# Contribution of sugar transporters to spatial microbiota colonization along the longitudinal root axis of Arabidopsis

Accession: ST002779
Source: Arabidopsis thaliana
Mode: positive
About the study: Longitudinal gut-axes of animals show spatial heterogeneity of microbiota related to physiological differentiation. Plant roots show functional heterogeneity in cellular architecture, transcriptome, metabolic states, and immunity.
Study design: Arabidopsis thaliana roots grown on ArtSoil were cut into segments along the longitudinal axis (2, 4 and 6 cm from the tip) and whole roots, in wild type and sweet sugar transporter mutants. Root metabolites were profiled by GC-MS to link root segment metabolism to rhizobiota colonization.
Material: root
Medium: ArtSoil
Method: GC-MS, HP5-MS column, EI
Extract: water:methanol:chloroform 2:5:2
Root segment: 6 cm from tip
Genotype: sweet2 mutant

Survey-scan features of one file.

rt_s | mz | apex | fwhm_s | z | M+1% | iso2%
845 | 117.0 | 1.8e4 | 2 | - | - | -
845 | 285.2 | 1.6e4 | 2 | 1 | 25 | 8
857 | 73.1 | 1.1e5 | 3 | 1 | 10 | -
857 | 173.0 | 6.9e4 | 2 | 1 | 14 | 6
857 | 157.0 | 5.4e4 | 2 | 1 | 15 | 6
857 | 316.1 | 4.1e4 | 2 | 1 | 25 | 11
857 | 129.0 | 1.8e4 | 3 | - | - | -
861 | 245.1 | 3.3e4 | 8 | - | - | -
870 | 173.0 | 1.3e4 | 3 | 1 | 19 | -
872 | 217.1 | 4.4e4 | 3 | 1 | 22 | -
872 | 103.1 | 3.5e4 | 2 | 1 | 11 | -
872 | 307.1 | 2.9e4 | 3 | 1 | 29 | 16
875 | 205.1 | 2.1e4 | 3 | 1 | 25 | -
875 | 217.1 | 4.2e4 | 3 | 1 | 22 | 24
876 | 73.1 | 1.3e5 | 2 | 1 | 10 | -
876 | 189.1 | 2.4e4 | 2 | - | - | -
876 | 261.1 | 1.4e4 | 2 | - | - | -
876 | 331.2 | 9.5e4 | 2 | 1 | 29 | 17
876 | 188.1 | 3.4e4 | 2 | - | - | -
876 | 187.1 | 2.8e4 | 1 | - | - | -
876 | 100.0 | 2.6e4 | 2 | - | - | -
876 | 431.2 | 2.5e4 | 2 | 1 | 38 | 23
876 | 243.1 | 2.3e4 | 2 | 1 | 27 | -
876 | 446.2 | 2.2e4 | 2 | 1 | 41 | 21
876 | 201.1 | 1.4e4 | 2 | - | - | -
876 | 171.0 | 1.4e4 | 2 | - | - | -
876 | 103.0 | 2.7e4 | 3 | 1 | 12 | 11
877 | 307.2 | 2.5e4 | 3 | 1 | 30 | 14
881 | 191.1 | 1.5e4 | 2 | 1 | 19 | -
885 | 73.1 | 1.1e6 | 2 | 1 | 9 | 9
885 | 129.0 | 1.9e5 | 2 | - | - | -
885 | 117.0 | 1.6e5 | 2 | 1 | 12 | 9
885 | 89.0 | 5.7e4 | 2 | 1 | 10 | 7
885 | 130.1 | 4.0e4 | 2 | - | - | -
885 | 216.1 | 3.7e4 | 2 | - | - | -
885 | 233.1 | 3.5e4 | 2 | - | - | -
885 | 190.1 | 3.4e4 | 2 | - | - | -
885 | 221.1 | 2.9e4 | 3 | 1 | 26 | 15
885 | 100.0 | 2.4e4 | 2 | - | - | -
885 | 101.0 | 2.2e4 | 3 | - | - | -
885 | 278.1 | 1.9e4 | 2 | - | - | -
885 | 114.0 | 1.6e4 | 2 | - | - | -
885 | 175.0 | 1.6e4 | 3 | 1 | 22 | -
885 | 172.1 | 1.6e4 | 3 | - | - | -
885 | 145.0 | 1.4e4 | 2 | - | - | -
885 | 275.1 | 1.4e4 | 2 | - | - | -
885 | 319.2 | 1.8e6 | 2 | 1 | 30 | 15
885 | 205.1 | 1.2e6 | 2 | 1 | 21 | 10
885 | 147.1 | 7.9e5 | 2 | 1 | 16 | 10
885 | 160.1 | 6.5e5 | 2 | 1 | 18 | 5
885 | 217.1 | 5.3e5 | 2 | 1 | 22 | 10
885 | 103.0 | 2.4e5 | 2 | 1 | 10 | 17
885 | 157.0 | 2.1e5 | 2 | 1 | 18 | 9
885 | 229.1 | 1.6e5 | 2 | - | - | -
885 | 204.1 | 1.4e5 | 3 | - | - | -
885 | 189.1 | 1.3e5 | 2 | - | - | -
885 | 133.0 | 1.3e5 | 2 | 1 | 14 | 8
885 | 191.1 | 7.3e4 | 2 | 1 | 18 | 10
885 | 307.2 | 7.0e4 | 3 | 1 | 29 | 14
885 | 291.1 | 7.0e4 | 2 | 1 | 33 | 20
885 | 231.1 | 6.5e4 | 2 | - | - | -
885 | 305.1 | 6.4e4 | 3 | - | - | -
885 | 277.1 | 5.6e4 | 2 | - | - | -
885 | 364.2 | 5.2e4 | 2 | - | - | -
885 | 201.1 | 5.1e4 | 3 | - | - | -
885 | 230.1 | 4.7e4 | 2 | - | - | -
885 | 131.0 | 4.4e4 | 3 | - | - | -
885 | 274.1 | 4.3e4 | 2 | - | - | -
885 | 262.1 | 4.1e4 | 2 | 1 | 26 | 12
885 | 163.0 | 3.0e4 | 2 | 1 | 18 | 10
885 | 143.0 | 2.7e4 | 2 | - | - | -
885 | 306.1 | 2.7e4 | 2 | - | - | -
885 | 365.2 | 2.5e4 | 2 | - | - | -
885 | 234.1 | 2.5e4 | 2 | - | - | -
885 | 232.1 | 2.3e4 | 2 | - | - | -
885 | 177.1 | 2.1e4 | 2 | 1 | 18 | 12
885 | 300.1 | 2.1e4 | 2 | 1 | 29 | -
885 | 244.1 | 2.0e4 | 2 | - | - | -
885 | 203.1 | 1.9e4 | 3 | - | - | -
885 | 246.1 | 1.9e4 | 3 | - | - | -
885 | 374.2 | 1.9e4 | 2 | 1 | 35 | -
885 | 269.1 | 1.7e4 | 2 | - | - | -
885 | 173.0 | 1.7e4 | 2 | - | - | -
885 | 376.2 | 1.6e4 | 2 | 1 | 34 | 16
885 | 102.1 | 1.5e4 | 2 | - | - | -
885 | 343.1 | 1.4e4 | 2 | - | - | -
885 | 83.0 | 1.4e4 | 3 | - | - | -
885 | 202.1 | 1.4e4 | 3 | - | - | -
885 | 186.1 | 1.3e4 | 2 | - | - | -
885 | 210.1 | 1.4e4 | 3 | 1 | 20 | 11
888 | 174.1 | 1.3e4 | 2 | - | - | -
894 | 319.2 | 2.8e5 | 2 | 1 | 29 | 14
894 | 73.1 | 2.3e5 | 2 | 1 | 9 | -
894 | 205.1 | 2.1e5 | 2 | 1 | 19 | 12
894 | 147.1 | 1.8e5 | 3 | 1 | 17 | 10
894 | 160.1 | 9.8e4 | 2 | 1 | 17 | 6
894 | 217.1 | 8.6e4 | 2 | - | - | -
894 | 103.0 | 7.5e4 | 2 | 1 | 11 | 10
894 | 157.0 | 3.9e4 | 2 | 1 | 14 | 12
894 | 129.0 | 3.7e4 | 2 | - | - | -
894 | 133.0 | 3.5e4 | 2 | 1 | 15 | 9
894 | 117.0 | 3.1e4 | 3 | 1 | 11 | 13
894 | 229.1 | 2.9e4 | 2 | - | - | -
894 | 204.1 | 2.7e4 | 2 | - | - | -
894 | 189.1 | 2.4e4 | 2 | - | - | -
894 | 89.0 | 1.4e4 | 2 | 1 | 10 | -
894 | 233.1 | 1.4e4 | 2 | - | - | -
894 | 201.1 | 1.3e4 | 3 | - | - | -
895 | 307.1 | 1.4e4 | 2 | 1 | 33 | 19
897 | 218.1 | 2.2e4 | 2 | - | - | -
908 | 281.0 | 1.2e4 | 2 | 1 | 29 | -
920 | 204.1 | 4.2e4 | 2 | 1 | 21 | 9
920 | 191.1 | 2.1e4 | 2 | 1 | 17 | 12
920 | 217.1 | 1.7e4 | 2 | 1 | 26 | 14
933 | 73.1 | 5.5e4 | 3 | - | - | -
933 | 292.1 | 3.9e4 | 2 | 1 | 27 | 15
933 | 217.1 | 2.6e4 | 2 | 1 | 25 | 14
933 | 319.2 | 2.5e4 | 2 | 1 | 32 | 18
933 | 205.1 | 2.3e4 | 2 | 1 | 20 | -
933 | 305.1 | 1.7e4 | 2 | 1 | 33 | -
933 | 333.1 | 1.4e4 | 2 | 1 | 36 | 19
938 | 71.1 | 1.4e4 | 2 | - | - | -
938 | 313.3 | 6.9e5 | 2 | 1 | 25 | 7
938 | 117.0 | 6.0e5 | 2 | 1 | 10 | 4
938 | 73.1 | 3.6e5 | 2 | 1 | 10 | -
938 | 132.0 | 3.2e5 | 2 | - | - | -
938 | 75.0 | 2.7e5 | 2 | 1 | 7 | 6
938 | 129.0 | 2.3e5 | 2 | 1 | 14 | -
938 | 145.1 | 2.0e5 | 2 | 1 | 14 | -
938 | 131.0 | 9.3e4 | 2 | - | - | -
938 | 133.0 | 6.7e4 | 2 | - | - | -
938 | 328.3 | 6.6e4 | 2 | 1 | 27 | 8
938 | 201.1 | 6.4e4 | 2 | 1 | 18 | 6
938 | 69.1 | 4.5e4 | 2 | - | - | -
938 | 269.2 | 3.8e4 | 2 | 1 | 22 | 24
938 | 83.1 | 3.1e4 | 2 | - | - | -
938 | 116.0 | 3.1e4 | 2 | - | - | -
938 | 95.1 | 2.8e4 | 2 | - | - | -
938 | 97.1 | 2.8e4 | 2 | - | - | -
938 | 185.1 | 2.6e4 | 2 | 1 | 16 | -
938 | 81.1 | 2.5e4 | 2 | - | - | -
938 | 187.1 | 2.5e4 | 2 | - | - | -
938 | 159.1 | 2.3e4 | 2 | 1 | 17 | 7
938 | 98.1 | 2.3e4 | 2 | - | - | -
938 | 143.0 | 2.0e4 | 2 | - | - | -
938 | 67.1 | 1.7e4 | 2 | - | - | -
938 | 134.0 | 1.6e4 | 2 | - | - | -
938 | 171.1 | 1.6e4 | 2 | 1 | 20 | -
938 | 61.0 | 1.5e4 | 2 | 1 | 7 | 7
938 | 111.1 | 1.5e4 | 2 | - | - | -
938 | 84.1 | 1.4e4 | 2 | - | - | -
938 | 229.1 | 1.4e4 | 2 | - | - | -
938 | 105.0 | 1.3e4 | 2 | 1 | 15 | -
938 | 285.2 | 3.8e4 | 2 | 1 | 26 | 8
938 | 243.2 | 2.0e4 | 2 | 1 | 25 | 9
938 | 72.1 | 1.4e4 | 2 | - | - | -
938 | 257.2 | 1.3e4 | 2 | 1 | 26 | 12
956 | 259.1 | 1.7e4 | 3 | 1 | 23 | 10
960 | 258.1 | 2.3e4 | 2 | - | - | -
967 | 204.1 | 2.6e4 | 2 | 1 | 23 | 10
974 | 204.1 | 2.3e4 | 3 | - | - | -
974 | 217.1 | 9.8e4 | 2 | 1 | 21 | 9
974 | 73.1 | 7.6e4 | 3 | 1 | 10 | -
974 | 191.1 | 5.1e4 | 2 | 1 | 20 | 10
974 | 129.0 | 1.3e4 | 2 | 1 | 16 | -
974 | 133.0 | 1.3e4 | 2 | 1 | 17 | 13
975 | 305.1 | 1.0e5 | 2 | 1 | 30 | 15
975 | 318.1 | 5.3e4 | 2 | - | - | -
975 | 265.1 | 2.6e4 | 2 | 1 | 24 | 17
975 | 319.1 | 2.3e4 | 2 | - | - | -
975 | 221.1 | 1.6e4 | 3 | - | - | -
976 | 355.1 | 2.6e4 | 2 | 1 | 35 | 24
976 | 281.0 | 1.5e4 | 2 | 1 | 28 | 18
986 | 319.1 | 1.4e4 | 2 | 1 | 30 | 17
1012 | 337.2 | 1.4e4 | 1 | 1 | 32 | -
1013 | 117.0 | 1.8e4 | 3 | 1 | 13 | -
1013 | 339.3 | 1.5e4 | 2 | 1 | 27 | 10
1018 | 333.1 | 1.6e4 | 2 | 1 | 31 | -
1023 | 134.0 | 2.2e4 | 2 | - | - | -
1023 | 105.0 | 1.3e4 | 2 | - | - | -
1023 | 341.3 | 8.3e5 | 2 | 1 | 27 | 7
1023 | 117.0 | 7.2e5 | 2 | 1 | 10 | 4
1023 | 132.0 | 4.1e5 | 2 | - | - | -
1023 | 73.1 | 4.0e5 | 2 | 1 | 10 | -
1023 | 75.0 | 2.9e5 | 2 | 1 | 8 | 7
1023 | 129.0 | 2.8e5 | 2 | 1 | 14 | -
1023 | 145.1 | 2.7e5 | 2 | 1 | 14 | -
1023 | 356.3 | 1.2e5 | 2 | 1 | 28 | 7
1023 | 131.0 | 9.9e4 | 2 | - | - | -
1023 | 201.1 | 9.3e4 | 2 | 1 | 20 | 6
1023 | 133.0 | 9.0e4 | 2 | - | - | -
1023 | 69.1 | 5.7e4 | 2 | - | - | -
1023 | 313.2 | 5.1e4 | 2 | 1 | 28 | -
1023 | 297.3 | 4.7e4 | 2 | 1 | 25 | -
1023 | 83.1 | 4.2e4 | 2 | - | - | -
1023 | 97.1 | 3.6e4 | 2 | - | - | -
1023 | 95.1 | 3.6e4 | 2 | - | - | -
1023 | 116.0 | 3.5e4 | 2 | - | - | -
1023 | 185.1 | 3.3e4 | 2 | 1 | 17 | -
1023 | 187.1 | 3.1e4 | 2 | - | - | -
